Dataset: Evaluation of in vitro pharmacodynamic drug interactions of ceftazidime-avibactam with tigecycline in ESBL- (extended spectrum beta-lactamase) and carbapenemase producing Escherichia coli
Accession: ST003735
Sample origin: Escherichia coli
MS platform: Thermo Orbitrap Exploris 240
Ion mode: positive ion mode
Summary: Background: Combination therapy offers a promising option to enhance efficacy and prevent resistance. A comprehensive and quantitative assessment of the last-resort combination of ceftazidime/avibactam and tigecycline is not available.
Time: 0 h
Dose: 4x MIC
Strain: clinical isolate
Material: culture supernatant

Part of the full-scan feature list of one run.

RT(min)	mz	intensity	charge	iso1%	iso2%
7.37	353.182	6.6e5	-	-	-
7.37	244.131	5.7e5	-	-	-
7.39	182.081	5.1e6	-	-	-
7.39	409.171	4.5e6	1	22	-
7.39	197.128	3.9e6	1	14	-
7.39	330.059	2.4e6	1	14	-
7.39	365.182	1.2e6	1	26	-
7.39	235.107	5.2e5	-	-	-
7.40	404.179	1.6e6	1	26	-
7.40	461.260	9.9e5	1	20	-
7.40	475.239	9.2e5	-	-	-
7.40	594.312	8.9e5	-	-	-
7.40	499.214	5.2e5	-	-	-
7.42	401.287	2.4e6	1	18	-
7.42	526.323	2.3e6	-	-	-
7.42	371.229	2.0e6	1	19	-
7.42	387.140	1.6e6	1	21	-
7.42	500.355	9.0e5	1	26	-
7.42	452.213	7.7e5	1	21	-
7.42	242.150	7.4e5	-	-	-
7.42	281.113	7.3e5	-	-	-
7.42	506.333	6.3e5	-	-	-
7.42	456.256	5.4e5	-	-	-
7.42	334.197	5.3e5	-	-	-
7.42	550.308	5.3e5	-	-	-
7.43	460.312	4.8e6	1	21	-
7.43	313.121	1.8e6	1	16	-
7.43	440.214	1.6e6	1	25	-
7.43	143.081	1.1e6	-	-	-
7.43	454.302	9.9e5	-	-	-
7.43	502.286	9.6e5	-	-	-
7.43	373.281	7.6e5	1	18	-
7.45	201.123	6.7e6	1	10	-
7.45	299.100	3.5e6	1	10	-
7.45	312.153	3.0e6	-	-	-
7.45	509.211	2.9e6	1	25	-
7.45	581.329	2.4e6	1	31	-
7.45	74.060	1.7e6	-	-	-
7.45	90.055	1.4e6	-	-	-
7.45	489.303	1.2e6	-	-	-
7.45	356.218	1.0e6	-	-	-
7.45	241.116	9.9e5	-	-	-
7.45	425.179	9.7e5	-	-	-
7.45	421.156	8.9e5	-	-	-
7.45	154.086	6.8e5	-	-	-
7.45	332.181	6.5e5	-	-	-
7.45	438.174	5.2e5	-	-	-
7.46	400.208	3.9e6	1	18	-
7.46	452.190	2.8e6	1	22	-
7.46	376.127	1.8e6	-	-	-
7.46	271.153	9.1e5	-	-	-
7.46	650.290	8.7e5	1	32	-
7.46	291.074	8.6e5	-	-	-
7.46	351.077	7.3e5	-	-	-
7.46	565.237	7.2e5	-	-	-
7.46	396.164	7.1e5	-	-	-
7.46	420.200	6.0e5	-	-	-
7.48	366.082	2.8e6	-	-	-
7.48	219.141	6.8e5	-	-	-
7.48	507.211	6.7e5	1	29	-
7.48	308.112	6.1e5	-	-	-
7.48	383.100	5.5e5	-	-	-
7.49	513.172	4.5e6	1	21	-
7.49	183.113	4.3e6	1	9	-
7.49	622.164	3.1e6	-	-	-
7.49	346.197	2.7e6	1	13	-
7.49	553.125	2.1e6	-	-	-
7.49	265.035	1.9e6	-	-	-
7.49	521.117	1.6e6	-	-	-
7.49	433.219	1.5e6	1	31	-
7.49	483.161	1.5e6	-	-	-
7.49	490.146	6.4e5	-	-	-
7.49	293.162	5.4e5	-	-	-
7.49	384.153	5.2e5	-	-	-
7.51	345.144	6.5e6	1	16	2
7.51	514.075	6.8e5	-	-	-
7.51	352.138	5.4e5	-	-	-
7.52	183.084	5.1e6	1	4	-
7.52	323.057	5.0e6	1	10	7
7.52	188.101	2.4e6	-	-	-
7.52	147.044	1.5e6	1	10	-
7.52	123.044	1.3e6	1	11	-
7.52	171.075	5.7e5	-	-	-
7.54	420.153	3.9e6	-	-	-
7.54	104.070	2.0e6	-	-	-
7.54	333.084	1.9e6	1	16	9
7.54	259.092	1.8e6	1	12	-
7.54	383.200	1.6e6	1	10	-
7.54	284.100	1.5e6	-	-	-
7.54	555.133	1.3e6	-	-	-
7.54	440.166	1.3e6	-	-	-
7.54	119.049	9.0e5	-	-	-
7.54	517.177	8.5e5	1	30	-
7.54	593.088	7.8e5	1	20	-
7.54	297.048	7.6e5	-	-	-
7.54	371.040	7.3e5	1	15	-
7.54	210.064	6.1e5	-	-	-
7.55	382.137	4.4e6	1	16	7
7.55	335.004	4.4e6	1	11	13
7.55	372.960	1.5e6	1	10	22
